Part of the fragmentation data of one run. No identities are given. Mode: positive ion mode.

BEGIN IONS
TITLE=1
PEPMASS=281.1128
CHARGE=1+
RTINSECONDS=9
219.0763 100
231.8993 55
107.0718 37
236.8821 36
237.0869 36
89.0602 35
193.0973 30
259.8943 30
208.8837 23
241.8874 19
175.0528 13
220.0826 12
213.8904 12
257.8801 11
238.0914 6
193.0638 6
147.0568 6
254.8946 5
152.0578 5
226.8967 5
249.9137 4
END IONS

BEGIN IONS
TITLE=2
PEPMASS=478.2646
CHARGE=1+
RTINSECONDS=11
433.2066 100
155.0703 93
478.2654 70
434.2183 28
173.0830 28
217.1102 22
111.0457 7
389.1852 7
156.0758 5
191.0975 5
140.9964 4
END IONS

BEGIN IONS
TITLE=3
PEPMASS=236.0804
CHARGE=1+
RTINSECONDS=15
213.9225 100
169.9328 36
203.9415 22
236.0804 21
155.0724 17
201.9257 17
183.9122 16
231.9329 15
219.9331 10
163.0282 9
214.0890 6
173.0834 6
185.9305 6
214.9261 6
END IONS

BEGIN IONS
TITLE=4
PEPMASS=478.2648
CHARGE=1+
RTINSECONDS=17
122.9247 100
180.9042 37
207.0145 36
196.8786 35
304.8346 30
112.8972 25
114.8936 23
190.9144 19
164.9322 19
207.9755 19
223.9498 18
212.8550 16
359.0115 15
258.9033 15
406.7888 14
191.0429 14
80.9490 14
288.8652 11
201.9361 7
186.9138 6
322.8415 6
169.9871 6
END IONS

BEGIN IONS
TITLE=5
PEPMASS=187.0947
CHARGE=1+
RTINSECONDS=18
100.0760 100
171.1490 35
112.8959 21
117.1024 13
114.8933 10
114.0915 8
187.0948 7
84.0813 4
END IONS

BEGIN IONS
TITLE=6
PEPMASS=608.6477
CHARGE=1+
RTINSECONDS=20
112.8975 100
114.8948 44
212.8524 13
276.8235 8
166.9532 8
196.8786 7
256.8177 7
254.8200 6
116.8928 5
122.9263 4
END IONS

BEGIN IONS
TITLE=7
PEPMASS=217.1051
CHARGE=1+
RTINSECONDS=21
217.1045 100
80.9484 94
114.0915 55
85.0289 42
82.9454 40
156.8853 38
90.9771 36
150.9765 10
155.0701 8
159.0647 7
173.0808 6
180.9039 5
115.0949 4
END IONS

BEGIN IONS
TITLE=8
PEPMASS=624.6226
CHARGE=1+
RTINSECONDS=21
112.8959 100
114.8932 48
166.9506 15
212.8524 11
276.8183 10
196.8787 8
122.9247 7
292.7914 6
201.9367 6
150.9766 6
116.8911 5
222.9878 5
254.8147 5
207.0172 5
264.8444 5
278.8160 5
256.8122 4
260.8447 4
END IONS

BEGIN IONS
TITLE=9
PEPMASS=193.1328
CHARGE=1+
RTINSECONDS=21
193.1363 100
135.0028 76
164.0943 52
124.9227 48
165.1021 39
135.0439 26
112.8960 22
96.9222 20
124.0757 15
154.0838 11
132.1037 10
80.9492 8
136.0634 8
164.9322 8
150.1142 8
148.9371 8
116.8921 5
END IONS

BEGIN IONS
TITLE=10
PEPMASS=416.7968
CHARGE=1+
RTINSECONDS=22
112.8960 100
212.8521 48
114.8933 48
196.8784 26
166.9506 21
150.9767 19
180.9045 16
96.9222 15
214.8508 8
207.0144 7
223.9456 7
239.9196 7
116.8910 6
201.9366 6
135.0030 6
122.9246 6
222.9915 6
98.9194 5
260.8442 5
286.8471 4
185.9619 4
END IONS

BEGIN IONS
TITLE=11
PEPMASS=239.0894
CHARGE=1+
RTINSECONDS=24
180.9046 100
112.8959 52
239.0886 51
114.8933 17
108.0810 15
182.9028 7
164.9303 7
END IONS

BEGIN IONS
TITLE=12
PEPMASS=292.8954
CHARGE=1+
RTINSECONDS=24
196.8786 100
112.8959 60
114.8933 50
180.9052 31
166.9507 31
174.8958 30
80.0501 18
198.8792 9
150.9769 8
97.0288 7
129.0523 6
116.8926 5
96.9221 5
276.8480 4
END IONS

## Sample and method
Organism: Homo sapiens
MS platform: Q Exactive
Study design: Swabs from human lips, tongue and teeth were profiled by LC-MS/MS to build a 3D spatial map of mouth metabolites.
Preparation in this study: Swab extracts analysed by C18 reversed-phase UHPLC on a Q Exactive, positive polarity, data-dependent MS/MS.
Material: mouth swab
Method: C18 RP-UHPLC, Q Exactive, positive mode
Project: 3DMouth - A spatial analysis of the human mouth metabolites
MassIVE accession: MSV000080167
